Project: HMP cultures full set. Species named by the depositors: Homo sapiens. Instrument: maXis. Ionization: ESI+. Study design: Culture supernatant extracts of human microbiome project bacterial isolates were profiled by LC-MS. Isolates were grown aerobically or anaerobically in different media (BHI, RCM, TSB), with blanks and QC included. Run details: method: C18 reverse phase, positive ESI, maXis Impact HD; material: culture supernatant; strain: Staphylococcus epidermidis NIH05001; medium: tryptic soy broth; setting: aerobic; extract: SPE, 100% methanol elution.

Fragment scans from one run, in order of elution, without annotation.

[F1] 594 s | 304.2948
strong (>30%): 302.3004 304.2986
medium (5-30%): 91.0465 107.9532 148.1040 212.2350 213.2267 233.2217 244.9924 302.2475

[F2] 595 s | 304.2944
strong (>30%): 304.2988
medium (5-30%): 80.9389 90.9682 91.0488 123.0821 168.0247 213.2449 219.0985 256.1833 302.2999
weak (<5%): 98.9138 119.0768 210.0425 212.2261 302.2067

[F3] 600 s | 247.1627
strong (>30%): 124.0806
medium (5-30%): 125.0851 206.1350
weak (<5%): 165.1049

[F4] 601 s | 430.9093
strong (>30%): 90.9685 158.9587 226.9478
medium (5-30%): 84.0735 227.9503
weak (<5%): 288.1469 428.7584

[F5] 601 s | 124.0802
strong (>30%): 124.0792
weak (<5%): 84.0586 108.0610

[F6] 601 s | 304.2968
strong (>30%): 304.2969
medium (5-30%): 91.0461 152.0491 212.2316 302.3043
weak (<5%): 106.0777 136.0545 172.1067 179.0930 202.1177 270.0666 301.8050

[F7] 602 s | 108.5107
strong (>30%): 86.9965 96.0025 97.0020
medium (5-30%): 80.9190 85.9978 87.9953 97.9453 98.0037 99.9407

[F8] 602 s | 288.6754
strong (>30%): 110.0647 116.0598 178.1302 223.1528 251.1471
medium (5-30%): 83.0505 86.0888 117.0590 141.9729 148.0540 159.9993 161.1072 179.1340 183.1403 217.1527 223.1924 234.1292 234.1547 252.1461 281.8991
weak (<5%): 98.0163 137.0655 164.0829 194.0661 206.1275 207.0533 221.8968 234.8195

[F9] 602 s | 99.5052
strong (>30%): 97.0026
medium (5-30%): 86.9953 87.9969 96.0002 98.0010
weak (<5%): 87.1118

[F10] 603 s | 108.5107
strong (>30%): 86.9961 96.0019
medium (5-30%): 77.9920 95.0040 97.0013 105.0069 106.0080

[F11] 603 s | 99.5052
strong (>30%): 97.0020
medium (5-30%): 78.9901 86.9969 87.9963 88.9940 96.0003 98.0000

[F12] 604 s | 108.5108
strong (>30%): 86.9964 96.0018
medium (5-30%): 77.9908 85.9989 95.0046 97.0022 105.0083 106.0073

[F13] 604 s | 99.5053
strong (>30%): 86.9965 87.9970 96.0021 97.0024
medium (5-30%): 90.9397 98.0004
weak (<5%): 78.9924

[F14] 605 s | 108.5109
strong (>30%): 86.9965 96.0024
medium (5-30%): 77.9899 85.9985 95.0053 105.0082

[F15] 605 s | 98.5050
strong (>30%): 86.9960 96.0017 97.0034
medium (5-30%): 82.9888 87.9966 90.9404
weak (<5%): 78.9912

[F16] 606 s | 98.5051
strong (>30%): 86.9969 96.0020
medium (5-30%): 85.9984 87.9963 97.0029

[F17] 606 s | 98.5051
strong (>30%): 86.9966 96.0021
medium (5-30%): 85.9991 87.9993 97.0039

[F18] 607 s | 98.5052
strong (>30%): 86.9965 96.0023
medium (5-30%): 97.0009
weak (<5%): 77.9922 85.9993

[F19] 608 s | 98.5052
strong (>30%): 86.9965 96.0019
medium (5-30%): 77.9910 90.9411
weak (<5%): 85.9977 95.0041 97.0026

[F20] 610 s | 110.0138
strong (>30%): 86.9966 96.0021
medium (5-30%): 77.9899 99.0062 105.0073

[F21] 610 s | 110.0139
strong (>30%): 86.9969 96.0025
medium (5-30%): 77.9912 97.0026 99.0059 105.0079
weak (<5%): 85.9991 95.0053

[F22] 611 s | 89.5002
strong (>30%): 86.9968
medium (5-30%): 77.9909
weak (<5%): 86.9720

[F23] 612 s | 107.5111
strong (>30%): 85.9982 95.0053 96.0042
medium (5-30%): 79.0449 81.9937 84.0053 86.9830 86.9975 90.9391 93.0152 97.8552 98.0076 102.0158 104.0089
weak (<5%): 76.9936

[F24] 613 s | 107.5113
strong (>30%): 85.9983 86.9962 95.0052 96.0025
medium (5-30%): 83.9898 85.9372 88.9245 93.0124 104.0155 105.0099

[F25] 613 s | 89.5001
strong (>30%): 86.9965
medium (5-30%): 77.9900 86.0012

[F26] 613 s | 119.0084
strong (>30%): 88.9445 94.9352 96.0024 108.0136 113.9604
medium (5-30%): 76.9256 97.9338 105.0085 106.0077 113.0006 113.0401

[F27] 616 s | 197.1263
strong (>30%): 197.1259
medium (5-30%): 98.0509 118.9342 125.9603 154.9660 157.9412 173.9746 195.0857
weak (<5%): 83.9197 99.0859 100.0682 102.9403 110.0603 124.1051 126.0356 132.9563 135.0900 142.9671 143.9504 144.9847 149.9520 151.9836 153.1322 168.9840 169.1373 172.0389 172.9690 190.9883

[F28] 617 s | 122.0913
strong (>30%): 105.0643
medium (5-30%): 99.9437 103.0474 106.0673 113.9596
weak (<5%): 79.0455 99.1118 100.9345

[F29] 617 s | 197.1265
strong (>30%): 197.1263
medium (5-30%): 85.9404 111.0723 111.1071 114.9356 119.9438 124.1066 126.0413 130.0609 140.9322 140.9457 154.0696 169.1399 172.9737 187.9226 190.9468 190.9716
weak (<5%): 83.9282 117.9303 169.1237 195.1227

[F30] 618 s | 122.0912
strong (>30%): 105.0634
medium (5-30%): 90.9394 106.0669 113.9601 122.0911
